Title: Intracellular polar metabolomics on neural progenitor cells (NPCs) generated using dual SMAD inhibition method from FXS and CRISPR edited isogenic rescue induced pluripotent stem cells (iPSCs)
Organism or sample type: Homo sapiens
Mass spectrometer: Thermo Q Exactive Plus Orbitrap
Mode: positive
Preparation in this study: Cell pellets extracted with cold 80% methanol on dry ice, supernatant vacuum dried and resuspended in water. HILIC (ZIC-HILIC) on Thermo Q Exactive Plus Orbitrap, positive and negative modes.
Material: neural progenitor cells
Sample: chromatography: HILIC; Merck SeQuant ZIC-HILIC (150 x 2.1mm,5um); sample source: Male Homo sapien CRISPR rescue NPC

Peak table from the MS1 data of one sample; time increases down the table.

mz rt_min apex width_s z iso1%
89.071 8.16 7.9e4 19 - -
85.029 8.18 4.5e5 17 - -
130.097 8.18 2.6e5 18 - -
477.161 8.18 1.7e5 13 - -
250.176 8.18 1.6e5 31 - -
103.123 8.18 1.5e5 16 - -
218.150 8.18 8.2e4 11 - -
406.131 8.18 6.5e4 18 - -
147.092 8.20 4.6e5 10 - -
147.064 8.20 4.2e5 6 - -
315.114 8.20 3.2e5 17 1 24
229.118 8.20 3.0e5 20 - -
208.108 8.20 2.7e5 17 - -
218.128 8.20 2.7e5 37 - -
79.042 8.20 2.6e5 18 - -
130.002 8.20 2.5e5 10 - -
147.018 8.20 2.4e5 13 - -
124.041 8.20 1.5e5 40 - -
92.017 8.20 1.3e5 7 - -
95.013 8.20 1.1e5 13 - -
292.186 8.20 1.1e5 47 - -
124.052 8.20 6.5e4 16 - -
140.068 8.23 3.6e5 20 - -
331.092 8.23 3.6e5 17 - -
173.092 8.23 3.0e5 14 - -
142.097 8.23 2.6e5 84 - -
262.191 8.23 2.1e5 10 - -
210.072 8.23 2.1e5 24 - -
223.165 8.23 2.0e5 85 - -
265.165 8.23 1.8e5 10 - -
257.113 8.23 1.8e5 13 - -
306.181 8.23 1.8e5 13 - -
189.159 8.23 1.8e5 20 - -
120.091 8.23 1.6e5 20 - -
164.070 8.23 1.5e5 13 - -
227.102 8.23 1.5e5 26 - -
94.065 8.23 1.5e5 28 - -
228.134 8.23 1.4e5 21 - -
206.129 8.23 1.3e5 43 - -
153.121 8.23 1.3e5 40 - -
82.066 8.23 1.3e5 40 - -
428.036 8.23 1.2e5 11 - -
108.045 8.23 1.2e5 54 - -
174.102 8.23 1.2e5 58 - -
317.103 8.23 1.2e5 11 - -
293.145 8.23 1.1e5 9 - -
222.116 8.23 9.4e4 21 - -
237.195 8.23 8.8e4 10 - -
238.071 8.23 7.4e4 17 - -
686.097 8.25 4.0e5 14 1 33
191.186 8.25 3.2e5 51 - -
112.039 8.25 2.7e5 14 - -
102.075 8.25 2.4e5 13 - -
238.118 8.25 2.3e5 16 - -
542.068 8.25 2.1e5 14 - -
206.025 8.25 2.0e5 7 - -
85.042 8.25 2.0e5 13 - -
73.790 8.25 1.9e5 9 - -
239.160 8.25 1.5e5 50 - -
222.181 8.25 1.4e5 53 - -
85.052 8.25 1.3e5 10 - -
236.073 8.25 1.2e5 27 - -
203.223 8.25 1.0e5 33 - -
353.074 8.25 9.2e4 17 - -
225.087 8.28 4.6e5 23 - -
126.022 8.28 3.5e5 14 - -
98.060 8.28 2.6e5 10 - -
268.186 8.28 2.2e5 40 - -
111.044 8.28 1.8e5 70 - -
243.097 8.28 1.7e5 16 - -
133.076 8.28 1.7e5 31 - -
358.163 8.28 1.7e5 13 - -
209.092 8.28 1.5e5 13 - -
156.065 8.28 1.5e5 18 - -
188.139 8.28 1.2e5 57 - -
178.119 8.28 1.0e5 7 - -
83.050 8.28 1.0e5 33 - -
180.138 8.28 8.1e4 31 - -
128.090 8.28 8.1e4 26 - -
132.149 8.30 2.4e5 81 - -
180.113 8.30 2.2e5 33 - -
199.108 8.30 2.2e5 40 - -
147.062 8.30 1.8e5 9 - -
116.034 8.30 1.4e5 13 - -
225.053 8.32 3.9e5 18 - -
235.080 8.32 2.5e5 21 - -
358.218 8.32 2.2e5 43 - -
207.076 8.32 1.8e5 17 - -
118.134 8.32 1.5e5 43 - -
533.156 8.32 1.1e5 7 - -
238.176 8.32 1.1e5 28 - -
213.171 8.32 9.2e4 16 - -
147.149 8.32 8.7e4 53 - -
156.991 8.32 6.8e4 20 - -
87.056 8.35 3.6e5 13 - -
360.149 8.35 2.4e5 14 - -
119.118 8.35 1.9e5 57 - -
249.144 8.35 9.0e4 26 - -
188.092 8.35 8.7e4 20 - -
71.061 8.35 7.9e4 21 - -
